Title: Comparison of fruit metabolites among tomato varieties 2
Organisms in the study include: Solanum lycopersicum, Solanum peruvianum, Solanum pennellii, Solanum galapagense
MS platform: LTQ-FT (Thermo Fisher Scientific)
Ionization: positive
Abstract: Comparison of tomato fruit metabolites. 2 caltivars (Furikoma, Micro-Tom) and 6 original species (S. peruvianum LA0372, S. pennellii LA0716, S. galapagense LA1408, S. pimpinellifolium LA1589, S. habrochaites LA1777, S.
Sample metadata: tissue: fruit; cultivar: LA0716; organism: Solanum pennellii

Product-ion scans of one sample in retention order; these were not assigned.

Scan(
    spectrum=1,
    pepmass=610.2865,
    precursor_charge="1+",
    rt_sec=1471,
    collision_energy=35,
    peakList={195.103: 14, 196.117: 7, 224.250: 4, 236.219: 6, 365.144: 4, 366.161: 11, 368.231: 5, 369.321: 7, 397.225: 41, 398.220: 100, 435.394: 4, 436.355: 6, 437.184: 10, 448.239: 46, 449.193: 98, 578.204: 34, 592.317: 4, 593.272: 4}
)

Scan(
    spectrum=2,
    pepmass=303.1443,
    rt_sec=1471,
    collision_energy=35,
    peakList={97.030: 5, 109.023: 35, 127.060: 30, 154.999: 44, 197.012: 25, 215.179: 100, 285.078: 91}
)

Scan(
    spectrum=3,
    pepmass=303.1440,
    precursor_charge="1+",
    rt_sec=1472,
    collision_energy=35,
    peakList={97.094: 5, 109.015: 26, 127.134: 27, 155.052: 39, 196.932: 26, 215.174: 100, 285.066: 93}
)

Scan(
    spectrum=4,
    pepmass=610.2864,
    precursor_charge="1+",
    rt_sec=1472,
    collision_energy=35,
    peakList={195.104: 15, 196.200: 6, 236.240: 6, 237.220: 4, 337.303: 4, 365.212: 7, 366.250: 13, 368.109: 6, 369.238: 9, 397.247: 51, 398.315: 100, 436.215: 7, 437.251: 11, 448.257: 45, 449.226: 95, 577.708: 6, 578.342: 33, 592.387: 4}
)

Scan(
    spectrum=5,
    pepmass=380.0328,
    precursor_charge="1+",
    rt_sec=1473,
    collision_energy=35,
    peakList={311.947: 100}
)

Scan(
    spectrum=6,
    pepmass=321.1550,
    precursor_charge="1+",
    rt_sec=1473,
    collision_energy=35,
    peakList={155.809: 9, 188.831: 12, 192.095: 7, 195.236: 7, 230.883: 8, 235.169: 7, 236.982: 8, 251.044: 8, 253.317: 9, 258.137: 9, 265.297: 29, 275.239: 51, 276.171: 7, 277.085: 28, 285.213: 23, 293.234: 12, 303.169: 100, 304.095: 19}
)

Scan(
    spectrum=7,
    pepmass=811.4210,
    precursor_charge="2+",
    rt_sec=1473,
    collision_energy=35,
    peakList={666.384: 16, 680.404: 47, 723.009: 14, 728.167: 6, 736.943: 100, 737.964: 5, 788.520: 19, 793.729: 8, 995.377: 3, 1065.413: 4, 1066.549: 6, 1164.501: 6, 1165.492: 15, 1166.532: 5, 1221.620: 3, 1222.568: 5}
)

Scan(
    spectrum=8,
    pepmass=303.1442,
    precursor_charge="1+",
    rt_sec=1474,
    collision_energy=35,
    peakList={97.080: 4, 109.087: 30, 127.123: 26, 155.064: 43, 196.946: 22, 215.077: 100, 285.151: 99}
)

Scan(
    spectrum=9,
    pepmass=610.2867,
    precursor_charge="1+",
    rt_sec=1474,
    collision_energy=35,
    peakList={195.089: 13, 196.187: 6, 236.240: 7, 365.196: 7, 366.268: 14, 368.182: 9, 369.187: 10, 397.260: 48, 398.242: 98, 435.177: 3, 436.276: 6, 437.174: 13, 448.234: 45, 449.229: 100, 577.492: 5, 578.251: 32, 592.163: 6, 593.306: 5}
)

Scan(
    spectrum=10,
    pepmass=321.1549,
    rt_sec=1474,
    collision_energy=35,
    peakList={147.141: 17, 149.027: 24, 151.153: 20, 156.175: 37, 177.148: 18, 195.145: 25, 199.230: 22, 221.954: 19, 250.020: 16, 251.993: 17, 257.897: 13, 276.107: 14, 285.065: 22, 293.133: 15, 295.163: 37, 303.101: 100, 311.720: 19, 312.349: 36}
)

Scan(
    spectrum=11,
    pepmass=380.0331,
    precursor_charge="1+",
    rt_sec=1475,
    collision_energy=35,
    peakList={311.968: 100}
)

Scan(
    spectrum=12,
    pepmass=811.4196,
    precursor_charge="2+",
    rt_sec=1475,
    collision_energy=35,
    peakList={666.170: 14, 667.066: 6, 680.206: 50, 680.973: 19, 722.785: 10, 728.192: 6, 736.770: 100, 737.499: 35, 788.529: 27, 793.727: 12, 801.928: 6, 995.436: 4, 1065.354: 5, 1066.496: 10, 1164.518: 8, 1165.509: 21, 1166.550: 8, 1222.504: 7}
)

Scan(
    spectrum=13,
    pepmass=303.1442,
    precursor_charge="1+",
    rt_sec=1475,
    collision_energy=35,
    peakList={97.085: 4, 109.046: 30, 127.025: 26, 154.941: 36, 197.062: 25, 215.152: 100, 285.196: 88}
)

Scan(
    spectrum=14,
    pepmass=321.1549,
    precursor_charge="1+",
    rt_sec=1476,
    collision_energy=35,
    peakList={159.089: 11, 175.191: 7, 195.156: 7, 215.262: 9, 218.136: 7, 230.937: 17, 233.189: 16, 234.287: 15, 237.019: 10, 239.085: 14, 249.116: 10, 275.189: 17, 277.196: 19, 285.230: 16, 289.782: 14, 293.126: 9, 303.129: 100, 304.309: 24}
)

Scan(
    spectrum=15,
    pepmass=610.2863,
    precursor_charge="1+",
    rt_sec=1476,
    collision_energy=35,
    peakList={195.039: 18, 196.138: 5, 236.279: 7, 237.123: 4, 365.243: 6, 366.271: 16, 368.253: 7, 369.267: 10, 397.239: 42, 398.239: 100, 435.287: 5, 436.171: 7, 437.176: 9, 448.219: 43, 449.204: 91, 578.291: 35, 592.232: 3, 593.338: 5}
)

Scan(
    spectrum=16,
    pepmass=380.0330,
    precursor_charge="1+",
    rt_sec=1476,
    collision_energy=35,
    peakList={311.961: 100}
)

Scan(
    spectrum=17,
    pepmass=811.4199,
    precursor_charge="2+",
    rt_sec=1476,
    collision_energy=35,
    peakList={666.178: 10, 680.350: 47, 681.308: 4, 722.950: 13, 728.126: 4, 736.948: 100, 737.887: 5, 788.572: 19, 793.576: 6, 802.321: 3, 1065.534: 3, 1066.510: 8, 1164.435: 6, 1165.464: 14, 1166.586: 6, 1221.978: 5, 1222.697: 4}
)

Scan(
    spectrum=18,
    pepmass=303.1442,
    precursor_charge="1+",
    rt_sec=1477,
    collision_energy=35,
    peakList={97.094: 3, 109.036: 30, 127.053: 24, 155.040: 41, 196.958: 24, 215.112: 100, 285.094: 95}
)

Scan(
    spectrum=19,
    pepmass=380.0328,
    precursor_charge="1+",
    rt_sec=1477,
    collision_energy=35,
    peakList={311.954: 100}
)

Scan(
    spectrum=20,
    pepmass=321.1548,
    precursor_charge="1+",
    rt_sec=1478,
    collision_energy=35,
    peakList={135.096: 16, 149.079: 51, 156.199: 42, 178.970: 17, 199.246: 44, 215.226: 15, 227.171: 13, 243.136: 11, 257.802: 19, 259.116: 28, 263.324: 16, 275.191: 46, 276.117: 15, 285.253: 43, 288.985: 17, 300.097: 26, 303.137: 100, 312.777: 33}
)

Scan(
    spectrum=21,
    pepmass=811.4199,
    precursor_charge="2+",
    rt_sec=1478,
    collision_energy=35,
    peakList={666.242: 14, 666.944: 4, 680.197: 46, 680.971: 16, 722.952: 16, 728.051: 5, 736.754: 100, 737.564: 33, 788.516: 23, 793.660: 9, 802.240: 5, 1065.412: 5, 1066.502: 7, 1164.532: 9, 1165.540: 20, 1166.583: 7, 1221.941: 4, 1222.645: 5}
)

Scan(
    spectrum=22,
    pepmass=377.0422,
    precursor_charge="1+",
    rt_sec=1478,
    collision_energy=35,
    peakList={307.993: 31, 308.987: 100}
)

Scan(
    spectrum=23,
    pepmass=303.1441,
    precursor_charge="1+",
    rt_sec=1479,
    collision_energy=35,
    peakList={97.121: 4, 109.120: 29, 127.050: 27, 155.004: 38, 197.081: 23, 215.153: 96, 285.133: 100}
)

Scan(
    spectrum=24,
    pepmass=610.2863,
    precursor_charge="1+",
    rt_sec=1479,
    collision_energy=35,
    peakList={195.149: 15, 196.178: 4, 236.127: 7, 237.225: 3, 365.319: 8, 366.348: 12, 368.226: 6, 369.195: 9, 397.193: 48, 398.224: 100, 435.188: 3, 436.190: 7, 437.295: 13, 448.230: 44, 449.213: 96, 578.220: 41, 592.227: 4, 593.330: 5}
)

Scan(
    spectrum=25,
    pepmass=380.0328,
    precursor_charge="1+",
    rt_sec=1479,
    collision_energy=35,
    peakList={311.943: 100}
)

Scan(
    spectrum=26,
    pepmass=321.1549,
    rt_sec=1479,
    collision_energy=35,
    peakList={149.176: 21, 177.007: 8, 215.092: 11, 219.181: 7, 229.278: 9, 234.210: 8, 241.111: 15, 247.210: 10, 260.947: 9, 265.196: 18, 266.935: 11, 268.290: 10, 275.851: 10, 285.161: 19, 300.971: 31, 303.084: 100, 303.894: 8, 312.175: 23}
)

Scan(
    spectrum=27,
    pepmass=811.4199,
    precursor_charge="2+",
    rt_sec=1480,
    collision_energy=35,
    peakList={666.209: 10, 667.062: 6, 679.800: 9, 680.461: 51, 722.958: 14, 727.889: 6, 736.803: 100, 737.538: 21, 788.417: 16, 789.152: 7, 793.281: 7, 794.129: 7, 1065.436: 5, 1066.491: 5, 1164.431: 6, 1165.520: 15, 1166.653: 5, 1222.552: 6}
)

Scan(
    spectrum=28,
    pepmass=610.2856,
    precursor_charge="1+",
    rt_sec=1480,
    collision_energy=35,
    peakList={195.094: 16, 196.147: 5, 236.254: 7, 237.264: 5, 349.210: 3, 365.217: 6, 366.245: 13, 368.229: 8, 369.235: 9, 397.249: 48, 398.258: 100, 436.233: 8, 437.217: 13, 448.267: 53, 449.224: 86, 577.688: 10, 578.298: 25, 592.370: 7}
)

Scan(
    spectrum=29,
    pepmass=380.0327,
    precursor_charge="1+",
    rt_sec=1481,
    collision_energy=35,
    peakList={312.006: 100}
)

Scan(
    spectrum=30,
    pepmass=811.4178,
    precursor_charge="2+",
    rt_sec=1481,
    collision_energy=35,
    peakList={666.204: 16, 667.023: 5, 680.232: 47, 680.947: 14, 722.732: 14, 723.633: 5, 728.033: 9, 736.758: 100, 737.473: 27, 788.467: 21, 793.168: 6, 793.972: 9, 1065.485: 4, 1066.447: 9, 1164.490: 8, 1165.472: 19, 1166.527: 6, 1222.596: 8}
)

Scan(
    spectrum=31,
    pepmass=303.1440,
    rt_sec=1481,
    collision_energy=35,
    peakList={97.100: 4, 108.999: 31, 127.082: 30, 155.021: 27, 165.179: 9, 196.993: 27, 215.079: 100, 245.139: 4, 257.065: 4, 285.069: 96, 286.111: 3}
)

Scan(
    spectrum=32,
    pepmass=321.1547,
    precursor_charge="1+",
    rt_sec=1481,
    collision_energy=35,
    peakList={126.965: 6, 137.084: 10, 138.063: 6, 161.131: 6, 163.104: 7, 189.135: 19, 191.189: 22, 230.745: 17, 236.868: 12, 245.205: 12, 250.153: 18, 275.052: 35, 285.248: 40, 293.310: 21, 303.020: 100, 311.764: 8, 312.733: 23, 315.287: 21}
)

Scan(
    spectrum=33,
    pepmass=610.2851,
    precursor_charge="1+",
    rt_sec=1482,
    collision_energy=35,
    peakList={174.081: 4, 195.080: 12, 196.193: 6, 236.239: 8, 237.159: 4, 365.190: 6, 366.275: 10, 368.251: 4, 369.183: 7, 397.263: 50, 398.247: 95, 436.177: 5, 437.210: 11, 448.227: 48, 449.245: 100, 578.184: 36, 592.307: 6, 593.202: 4}
)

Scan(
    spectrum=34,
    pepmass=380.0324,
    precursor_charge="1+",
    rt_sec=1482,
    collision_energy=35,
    peakList={311.971: 100}
)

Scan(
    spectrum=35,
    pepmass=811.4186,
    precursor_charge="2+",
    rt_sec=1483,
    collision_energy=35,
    peakList={666.485: 19, 679.938: 12, 680.585: 42, 722.929: 19, 728.116: 8, 736.784: 100, 737.477: 40, 788.509: 26, 793.221: 4, 794.042: 8, 802.059: 3, 995.570: 3, 1065.500: 5, 1066.496: 7, 1164.682: 9, 1165.548: 17, 1166.591: 4, 1222.471: 8}
)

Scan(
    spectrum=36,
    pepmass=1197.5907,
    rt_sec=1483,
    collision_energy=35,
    peakList={579.344: 15, 645.587: 100, 651.198: 15, 656.505: 93, 942.016: 64, 1017.363: 92, 1032.844: 20, 1043.497: 54, 1099.211: 92, 1100.732: 52, 1137.242: 17, 1139.796: 48, 1169.892: 38}
)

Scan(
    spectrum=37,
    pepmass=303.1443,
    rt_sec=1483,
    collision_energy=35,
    peakList={109.143: 28, 127.107: 24, 151.153: 10, 153.026: 5, 155.018: 22, 165.118: 23, 183.218: 4, 197.131: 28, 201.234: 3, 205.232: 3, 215.148: 88, 228.993: 5, 244.982: 3, 257.104: 9, 258.985: 3, 285.090: 100}
)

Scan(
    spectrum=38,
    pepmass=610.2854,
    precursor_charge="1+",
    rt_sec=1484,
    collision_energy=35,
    peakList={195.111: 15, 196.176: 5, 224.128: 3, 236.247: 6, 237.180: 4, 365.238: 9, 366.363: 12, 368.239: 6, 369.210: 10, 397.200: 47, 398.234: 97, 436.120: 6, 437.252: 12, 448.180: 53, 449.198: 100, 578.285: 42, 592.333: 5, 593.246: 3}
)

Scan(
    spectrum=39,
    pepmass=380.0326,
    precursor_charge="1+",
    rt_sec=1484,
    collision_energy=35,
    peakList={311.949: 100}
)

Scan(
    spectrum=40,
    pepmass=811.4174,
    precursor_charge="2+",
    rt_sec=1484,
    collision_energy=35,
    peakList={308.213: 3, 666.456: 17, 680.260: 55, 681.033: 10, 722.977: 14, 736.848: 100, 737.565: 29, 788.409: 17, 789.035: 5, 793.723: 8, 802.160: 6, 995.461: 5, 1065.376: 4, 1066.441: 8, 1164.538: 11, 1165.531: 19, 1166.483: 5, 1222.481: 7}
)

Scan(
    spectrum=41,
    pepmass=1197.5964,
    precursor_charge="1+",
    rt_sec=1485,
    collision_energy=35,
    peakList={517.310: 17, 579.620: 15, 1017.219: 38, 1035.797: 6, 1137.418: 35, 1149.412: 100, 1161.357: 48, 1172.021: 58, 1179.400: 15}
)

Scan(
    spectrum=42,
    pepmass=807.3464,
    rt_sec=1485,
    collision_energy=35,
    peakList={613.234: 27, 634.302: 3, 645.140: 20, 652.192: 9, 666.111: 3, 684.199: 11, 731.287: 5, 739.136: 6, 757.220: 39, 775.172: 100, 789.192: 31}
)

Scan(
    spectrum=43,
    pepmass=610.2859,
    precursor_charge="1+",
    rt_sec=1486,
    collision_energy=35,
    peakList={195.059: 15, 196.099: 5, 236.138: 7, 365.236: 8, 366.158: 13, 368.205: 7, 369.321: 12, 397.331: 56, 398.378: 100, 435.282: 3, 436.236: 6, 437.193: 14, 448.254: 48, 449.298: 96, 578.249: 38, 592.273: 7, 593.287: 4}
)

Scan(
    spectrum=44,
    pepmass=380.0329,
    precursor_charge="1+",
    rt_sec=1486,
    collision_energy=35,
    peakList={311.893: 100}
)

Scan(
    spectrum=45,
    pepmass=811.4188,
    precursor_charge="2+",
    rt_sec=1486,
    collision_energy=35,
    peakList={666.286: 14, 680.258: 53, 680.981: 16, 722.984: 22, 728.089: 5, 736.789: 100, 737.574: 35, 788.411: 21, 789.229: 7, 793.639: 8, 794.409: 4, 802.166: 5, 1065.440: 6, 1066.475: 9, 1164.761: 10, 1165.617: 19, 1166.601: 5, 1222.482: 7}
)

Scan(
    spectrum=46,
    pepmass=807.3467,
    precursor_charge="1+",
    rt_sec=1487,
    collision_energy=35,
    peakList={613.165: 31, 645.260: 20, 652.165: 8, 684.157: 8, 757.274: 17, 775.208: 100, 789.306: 11}
)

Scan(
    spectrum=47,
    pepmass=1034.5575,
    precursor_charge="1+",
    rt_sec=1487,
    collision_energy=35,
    peakList={398.414: 3, 416.380: 7, 578.425: 5, 902.435: 5, 1016.490: 100}
)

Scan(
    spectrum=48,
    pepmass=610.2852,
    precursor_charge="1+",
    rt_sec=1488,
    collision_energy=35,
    peakList={195.088: 14, 196.142: 8, 236.250: 5, 237.238: 4, 365.272: 6, 366.265: 11, 368.259: 7, 369.294: 9, 397.259: 46, 398.237: 100, 436.219: 10, 437.185: 9, 448.202: 45, 449.205: 90, 578.223: 39, 592.343: 4, 593.304: 4}
)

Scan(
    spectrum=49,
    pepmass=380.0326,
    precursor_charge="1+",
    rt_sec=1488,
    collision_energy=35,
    peakList={311.943: 100}
)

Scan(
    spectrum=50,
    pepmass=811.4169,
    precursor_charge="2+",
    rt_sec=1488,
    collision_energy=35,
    peakList={666.341: 14, 680.248: 45, 680.964: 15, 722.958: 17, 728.518: 4, 736.412: 23, 737.072: 100, 788.477: 22, 793.563: 12, 794.378: 4, 802.242: 5, 995.424: 5, 1065.386: 4, 1066.478: 7, 1164.512: 9, 1165.576: 18, 1166.484: 6, 1222.565: 8}
)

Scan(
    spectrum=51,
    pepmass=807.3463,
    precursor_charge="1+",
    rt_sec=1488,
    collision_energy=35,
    peakList={613.184: 33, 645.226: 20, 652.211: 6, 684.094: 8, 757.223: 6, 775.221: 100, 789.247: 4}
)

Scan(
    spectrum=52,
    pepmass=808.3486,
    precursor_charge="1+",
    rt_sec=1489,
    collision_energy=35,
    peakList={613.217: 7, 614.235: 26, 645.243: 4, 646.282: 13, 653.268: 3, 685.160: 4, 758.390: 4, 776.154: 100}
)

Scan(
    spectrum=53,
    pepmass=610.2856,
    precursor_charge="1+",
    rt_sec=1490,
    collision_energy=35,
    peakList={195.150: 13, 196.137: 6, 236.201: 5, 237.238: 4, 365.153: 6, 366.204: 11, 368.245: 4, 369.294: 8, 397.249: 48, 398.263: 100, 436.158: 8, 437.156: 14, 448.257: 45, 449.220: 98, 578.160: 38, 592.237: 5, 593.308: 5}
)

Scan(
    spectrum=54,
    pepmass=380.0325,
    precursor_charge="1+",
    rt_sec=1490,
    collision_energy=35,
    peakList={311.936: 100}
)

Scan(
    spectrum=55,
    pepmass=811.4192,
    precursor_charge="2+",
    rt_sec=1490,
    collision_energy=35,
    peakList={666.287: 10, 666.997: 5, 680.341: 52, 722.966: 12, 727.951: 6, 736.880: 100, 737.910: 3, 788.339: 14, 789.044: 6, 793.988: 7, 995.459: 3, 1065.525: 4, 1066.464: 6, 1164.487: 7, 1165.526: 16, 1166.467: 4, 1222.506: 7}
)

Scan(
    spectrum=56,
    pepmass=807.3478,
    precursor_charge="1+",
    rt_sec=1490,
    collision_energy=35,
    peakList={613.161: 30, 645.141: 17, 652.346: 4, 684.182: 5, 757.146: 4, 775.234: 100}
)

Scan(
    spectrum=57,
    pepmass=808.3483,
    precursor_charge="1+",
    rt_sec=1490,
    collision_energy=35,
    peakList={613.343: 9, 614.210: 26, 645.328: 3, 646.146: 12, 653.257: 4, 685.013: 5, 758.200: 3, 776.185: 100}
)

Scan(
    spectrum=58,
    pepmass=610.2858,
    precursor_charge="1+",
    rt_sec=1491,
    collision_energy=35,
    peakList={195.101: 15, 196.162: 6, 236.206: 6, 365.207: 6, 366.247: 15, 368.190: 5, 369.296: 10, 397.258: 43, 398.262: 100, 435.249: 3, 436.287: 8, 437.303: 12, 448.228: 47, 449.210: 92, 577.677: 4, 578.297: 34, 592.259: 4, 593.323: 3}
)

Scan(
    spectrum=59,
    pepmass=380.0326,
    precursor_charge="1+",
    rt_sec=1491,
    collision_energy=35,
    peakList={311.970: 100}
)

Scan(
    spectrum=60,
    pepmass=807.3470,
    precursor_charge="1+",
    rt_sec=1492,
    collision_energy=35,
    peakList={613.137: 31, 645.174: 14, 652.174: 5, 684.201: 5, 757.270: 4, 775.162: 100}
)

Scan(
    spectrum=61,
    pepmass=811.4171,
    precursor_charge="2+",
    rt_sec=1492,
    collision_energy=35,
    peakList={666.188: 11, 667.013: 4, 680.223: 47, 681.007: 13, 722.845: 14, 723.531: 4, 728.172: 5, 736.471: 21, 737.076: 100, 788.497: 21, 793.583: 9, 802.052: 4, 1065.482: 4, 1066.529: 8, 1164.574: 9, 1165.569: 16, 1166.496: 5, 1222.520: 9}
)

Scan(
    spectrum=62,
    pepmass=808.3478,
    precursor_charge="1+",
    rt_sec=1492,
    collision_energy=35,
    peakList={613.354: 10, 614.234: 33, 645.387: 6, 646.203: 14, 653.305: 5, 685.288: 6, 758.201: 5, 775.709: 26, 776.330: 100}
)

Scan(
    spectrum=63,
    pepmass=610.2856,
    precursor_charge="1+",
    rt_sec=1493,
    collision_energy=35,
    peakList={195.089: 13, 196.111: 6, 236.169: 6, 237.197: 4, 365.274: 7, 366.276: 10, 368.262: 6, 369.293: 10, 397.239: 44, 398.227: 100, 436.120: 7, 437.213: 11, 448.178: 44, 449.223: 93, 578.195: 36, 592.224: 4, 593.154: 5}
)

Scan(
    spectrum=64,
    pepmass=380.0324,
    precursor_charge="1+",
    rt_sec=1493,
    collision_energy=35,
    peakList={312.004: 100}
)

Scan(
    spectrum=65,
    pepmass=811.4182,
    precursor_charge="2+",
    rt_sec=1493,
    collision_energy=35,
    peakList={665.921: 3, 666.564: 11, 679.910: 10, 680.565: 38, 722.821: 10, 723.475: 5, 727.953: 5, 736.929: 100, 788.477: 20, 793.213: 4, 794.038: 7, 802.143: 3, 1066.489: 7, 1164.485: 6, 1165.501: 15, 1166.510: 4, 1221.798: 4, 1222.543: 5}
)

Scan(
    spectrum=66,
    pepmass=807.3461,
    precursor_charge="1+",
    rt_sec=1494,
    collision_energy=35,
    peakList={613.167: 33, 645.193: 15, 652.227: 5, 684.185: 6, 757.173: 6, 775.225: 100, 789.142: 4}
)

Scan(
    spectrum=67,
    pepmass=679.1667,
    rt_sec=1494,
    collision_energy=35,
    peakList={232.852: 6, 291.106: 7, 301.072: 11, 319.099: 57, 325.179: 13, 336.975: 16, 379.134: 14, 443.242: 7, 464.313: 8, 499.046: 95, 517.242: 6, 522.161: 8, 589.469: 6, 598.296: 11, 629.160: 19, 646.756: 17, 647.407: 52, 661.077: 100}
)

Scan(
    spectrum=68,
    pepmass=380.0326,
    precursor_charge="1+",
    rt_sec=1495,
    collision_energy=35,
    peakList={311.957: 100}
)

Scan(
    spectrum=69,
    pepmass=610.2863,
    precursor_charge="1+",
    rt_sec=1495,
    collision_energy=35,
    peakList={195.151: 15, 196.205: 5, 236.215: 7, 237.259: 4, 365.235: 8, 366.238: 14, 368.228: 9, 369.253: 7, 397.235: 48, 398.262: 100, 436.260: 7, 437.221: 10, 448.223: 50, 449.221: 92, 577.334: 4, 578.254: 32, 592.310: 3, 593.325: 5}
)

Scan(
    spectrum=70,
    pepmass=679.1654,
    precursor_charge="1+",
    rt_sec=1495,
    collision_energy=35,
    peakList={283.099: 7, 297.167: 3, 301.278: 5, 319.098: 49, 325.230: 3, 337.045: 24, 389.244: 3, 439.053: 4, 499.118: 96, 516.866: 10, 522.186: 9, 524.447: 3, 569.147: 9, 619.071: 9, 647.334: 28, 660.288: 4, 661.115: 100, 662.396: 4}
)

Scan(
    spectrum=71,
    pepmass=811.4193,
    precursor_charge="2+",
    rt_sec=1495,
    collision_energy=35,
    peakList={666.259: 11, 680.425: 49, 722.776: 10, 728.710: 3, 736.940: 100, 737.989: 3, 788.494: 19, 793.716: 10, 794.480: 3, 802.046: 4, 994.480: 3, 1065.470: 4, 1066.465: 5, 1164.542: 7, 1165.502: 15, 1166.615: 4, 1222.511: 6, 1223.393: 3}
)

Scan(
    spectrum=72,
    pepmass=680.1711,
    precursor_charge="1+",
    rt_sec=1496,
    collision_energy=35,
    peakList={284.305: 10, 319.221: 37, 320.228: 24, 323.227: 7, 337.199: 20, 338.127: 16, 396.287: 8, 499.029: 47, 500.085: 100, 508.150: 8, 518.104: 9, 522.210: 10, 598.214: 8, 620.297: 12, 630.409: 11, 636.050: 6, 661.467: 20, 662.189: 88}
)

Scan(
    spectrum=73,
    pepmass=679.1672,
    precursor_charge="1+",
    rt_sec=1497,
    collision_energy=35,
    peakList={233.042: 3, 283.143: 18, 319.186: 81, 325.038: 13, 337.181: 49, 439.248: 4, 470.493: 4, 471.392: 4, 490.354: 3, 499.122: 100, 516.927: 11, 522.050: 4, 569.263: 6, 619.093: 9, 647.208: 18, 660.451: 12, 661.168: 56}
)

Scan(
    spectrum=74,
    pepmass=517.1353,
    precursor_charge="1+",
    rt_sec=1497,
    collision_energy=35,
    peakList={499.087: 100}
)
